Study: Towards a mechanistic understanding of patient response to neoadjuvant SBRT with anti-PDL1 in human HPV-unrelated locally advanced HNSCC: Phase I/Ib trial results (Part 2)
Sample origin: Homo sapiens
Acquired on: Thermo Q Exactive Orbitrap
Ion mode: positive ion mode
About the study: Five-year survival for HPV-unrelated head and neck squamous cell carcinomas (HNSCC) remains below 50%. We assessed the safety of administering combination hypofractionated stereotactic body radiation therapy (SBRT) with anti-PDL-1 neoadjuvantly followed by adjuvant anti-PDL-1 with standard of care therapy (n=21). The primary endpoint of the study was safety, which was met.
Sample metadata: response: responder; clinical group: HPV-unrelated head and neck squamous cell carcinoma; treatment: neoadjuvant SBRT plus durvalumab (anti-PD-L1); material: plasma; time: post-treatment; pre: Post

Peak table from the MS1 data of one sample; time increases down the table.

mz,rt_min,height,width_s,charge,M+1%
95.060,3.59,3.5e4,2,-,-
82.945,3.59,3.4e4,6,-,-
179.093,3.59,3.3e4,4,-,-
85.040,3.59,3.1e4,5,-,-
98.071,3.59,2.9e4,3,-,-
122.071,3.59,2.5e4,7,-,-
71.060,3.59,2.3e4,2,-,-
138.066,3.59,2.2e4,5,-,-
110.071,3.59,1.5e4,2,-,-
120.056,3.59,1.0e4,6,-,-
152.082,3.59,9.0e3,6,-,-
72.044,3.59,8.4e3,4,-,-
68.050,3.59,7.9e3,5,-,-
82.065,3.59,7.3e3,2,-,-
96.056,3.59,7.2e3,6,-,-
98.047,3.59,6.7e3,4,-,-
85.076,3.59,6.7e3,4,-,-
133.530,3.59,6.1e3,9,-,-
148.087,3.59,5.8e3,6,-,-
76.039,3.59,5.5e3,4,-,-
107.060,3.59,5.3e3,5,-,-
75.055,3.59,4.7e3,5,-,-
116.082,3.59,3.6e3,6,-,-
136.062,3.59,3.4e3,44,-,-
158.986,3.59,3.3e3,25,-,-
174.090,3.59,3.0e3,4,-,-
496.339,3.59,2.8e3,8,-,-
112.063,3.59,2.7e3,5,-,-
125.107,3.59,2.7e3,6,-,-
732.609,3.59,2.5e3,8,-,-
87.092,3.59,2.2e3,5,-,-
252.174,3.59,2.0e3,7,-,-
126.103,3.59,1.8e3,3,-,-
279.159,3.59,1.7e3,3,-,-
858.595,3.59,1.7e3,3,-,-
70.065,3.59,1.4e3,3,-,-
176.953,3.60,3.3e3,9,-,-
494.324,3.60,2.5e3,7,-,-
188.978,3.60,2.3e3,13,-,-
109.022,3.60,2.0e3,9,-,-
93.057,3.60,1.5e3,4,-,-
209.018,3.60,1.5e3,9,-,-
285.908,3.60,1.3e3,6,-,-
784.078,3.61,2.5e3,9,-,-
177.952,3.61,2.1e3,8,-,-
272.258,3.61,1.5e3,3,-,-
151.123,3.62,1.9e3,9,-,-
536.165,3.62,2.2e4,6,1,51
557.094,3.62,7.6e3,7,-,-
862.624,3.62,5.9e3,4,1,46
539.163,3.62,4.8e3,2,-,-
884.606,3.62,4.2e3,4,-,-
212.201,3.62,2.2e3,9,-,-
192.967,3.62,1.3e3,2,-,-
770.567,3.63,2.9e3,9,-,-
98.961,3.63,2.5e3,8,-,-
121.023,3.63,2.0e3,7,-,-
769.560,3.63,1.9e3,6,-,-
807.634,3.63,1.7e3,4,-,-
526.377,3.65,3.2e3,11,-,-
224.988,3.65,2.2e3,8,-,-
178.949,3.65,2.1e3,7,-,-
790.621,3.65,1.7e3,3,-,-
81.045,3.66,1.0e5,5,-,-
139.915,3.66,7.6e3,3,-,-
87.055,3.66,4.7e3,4,-,-
746.569,3.66,1.9e3,7,-,-
245.099,3.66,1.7e3,8,-,-
107.070,3.66,1.7e3,10,-,-
89.507,3.66,1.5e3,4,-,-
281.164,3.67,1.3e4,53,-,-
79.990,3.67,5.0e3,2,-,-
559.092,3.67,3.3e3,5,-,-
153.045,3.67,2.0e3,4,-,-
642.246,3.67,1.9e3,4,-,-
186.986,3.67,1.6e3,4,-,-
452.394,3.67,1.6e3,5,-,-
91.006,3.68,4.6e3,4,-,-
129.102,3.68,1.4e3,3,-,-
179.093,3.68,1.9e4,4,-,-
110.071,3.68,1.2e4,5,-,-
178.991,3.68,3.6e3,11,-,-
150.103,3.68,3.5e3,4,-,-
197.103,3.68,2.4e3,3,-,-
482.405,3.68,2.3e3,6,-,-
833.650,3.68,2.1e3,6,-,-
753.588,3.68,2.0e3,3,-,-
152.082,3.69,6.9e3,6,-,-
796.075,3.69,2.9e3,9,-,-
812.671,3.69,2.6e3,10,-,-
756.550,3.69,1.9e3,8,-,-
174.090,3.69,1.5e3,3,-,-
226.159,3.69,1.3e3,8,-,-
214.253,3.70,2.2e3,3,-,-
98.071,3.71,2.4e4,3,-,-
607.252,3.71,5.8e3,2,-,-
782.060,3.71,3.0e3,7,-,-
896.469,3.71,2.3e3,3,-,-
617.474,3.71,2.2e3,3,-,-
585.270,3.72,5.9e4,3,1,38
299.138,3.72,5.2e3,3,-,-
82.945,3.73,1.2e5,4,-,-
629.234,3.73,2.0e4,3,1,30
140.904,3.73,2.4e4,3,-,-
196.865,3.73,1.9e4,4,-,-
179.933,3.73,1.3e4,4,-,-
584.262,3.73,1.1e4,2,-,-
181.930,3.73,8.3e3,4,-,-
256.820,3.73,7.3e3,4,-,-
200.859,3.73,5.9e3,3,-,-
758.222,3.73,5.8e3,2,1,64
264.852,3.73,5.0e3,3,-,-
142.900,3.73,4.4e3,2,-,-
314.779,3.73,4.4e3,2,-,-
281.842,3.73,4.1e3,3,-,-
359.240,3.73,3.8e3,12,-,-
519.402,3.73,3.1e3,4,-,-
102.128,3.74,5.2e5,3,1,6
103.955,3.74,5.0e5,2,1,2
80.948,3.74,4.0e5,5,-,-
74.096,3.74,3.1e5,3,1,4
89.068,3.74,1.7e5,7,1,4
88.112,3.74,1.5e5,2,1,5
145.979,3.74,1.0e5,3,-,-
121.974,3.74,9.2e4,5,-,-
247.166,3.74,7.1e4,2,1,11
86.096,3.74,4.6e4,3,-,-
236.998,3.74,4.3e4,6,-,-
138.906,3.74,3.9e4,4,-,-
206.894,3.74,3.9e4,3,-,-
171.185,3.74,3.6e4,2,-,-
121.966,3.74,3.0e4,4,-,-
123.971,3.74,2.9e4,6,-,-
190.902,3.74,2.2e4,3,-,-
316.848,3.74,2.0e4,3,-,-
130.159,3.74,2.0e4,2,-,-
198.862,3.74,1.8e4,3,-,-
185.115,3.74,1.7e4,9,-,-
274.881,3.74,1.7e4,2,-,-
306.819,3.74,1.6e4,2,-,-
118.122,3.74,1.5e4,2,-,-
123.964,3.74,1.2e4,2,-,-
160.996,3.74,1.2e4,2,-,-
308.816,3.74,1.1e4,2,-,-
111.092,3.74,9.8e3,2,-,-
171.943,3.74,9.0e3,2,-,-
248.860,3.74,8.8e3,2,-,-
276.878,3.74,8.6e3,2,-,-
116.082,3.74,8.5e3,2,-,-
318.845,3.74,8.4e3,2,-,-
354.285,3.74,8.3e3,5,-,-
116.143,3.74,7.7e3,2,-,-
248.056,3.74,7.3e3,2,-,-
90.091,3.74,7.3e3,2,-,-
222.862,3.74,6.3e3,2,-,-
206.876,3.74,6.3e3,2,-,-
116.107,3.74,6.3e3,4,-,-
167.922,3.74,6.2e3,2,-,-
266.849,3.74,5.8e3,2,-,-
332.840,3.74,5.5e3,2,-,-
155.154,3.74,5.4e3,3,-,-
132.987,3.74,5.3e3,3,-,-
254.823,3.74,5.3e3,2,-,-
127.086,3.74,5.3e3,5,-,-
334.837,3.74,5.1e3,2,-,-
173.941,3.74,5.0e3,1,-,-
87.092,3.74,4.7e3,2,-,-
141.139,3.74,4.3e3,2,-,-
115.086,3.74,4.1e3,2,-,-
867.542,3.74,4.0e3,8,-,-
143.155,3.74,3.8e3,3,-,-
210.888,3.74,3.7e3,3,-,-
261.130,3.74,3.0e3,4,-,-
90.977,3.75,4.7e5,2,1,1
226.951,3.75,2.7e5,2,1,3
158.964,3.75,2.5e5,2,-,-
69.045,3.75,1.9e5,2,1,3
216.923,3.75,1.7e5,2,1,2
153.139,3.75,1.6e5,2,1,10
132.003,3.75,1.2e5,3,1,4
150.128,3.75,9.7e4,2,1,11
107.967,3.75,8.4e4,2,-,-
203.933,3.75,7.4e4,2,-,-
162.907,3.75,6.9e4,2,-,-
148.935,3.75,5.3e4,3,-,-
122.096,3.75,5.0e4,2,-,-
148.993,3.75,4.5e4,2,-,-
173.201,3.75,4.4e4,2,-,-
96.922,3.75,3.9e4,3,-,-
184.889,3.75,3.9e4,2,-,-
294.938,3.75,3.8e4,2,-,-
242.925,3.75,3.5e4,1,-,-
231.928,3.75,3.0e4,2,-,-
208.891,3.75,2.6e4,2,-,-
243.941,3.75,2.4e4,2,-,-
136.112,3.75,2.4e4,2,-,-
362.926,3.75,2.3e4,2,-,-
88.076,3.75,2.3e4,8,-,-
194.154,3.75,2.3e4,2,-,-
232.896,3.75,2.3e4,2,-,-
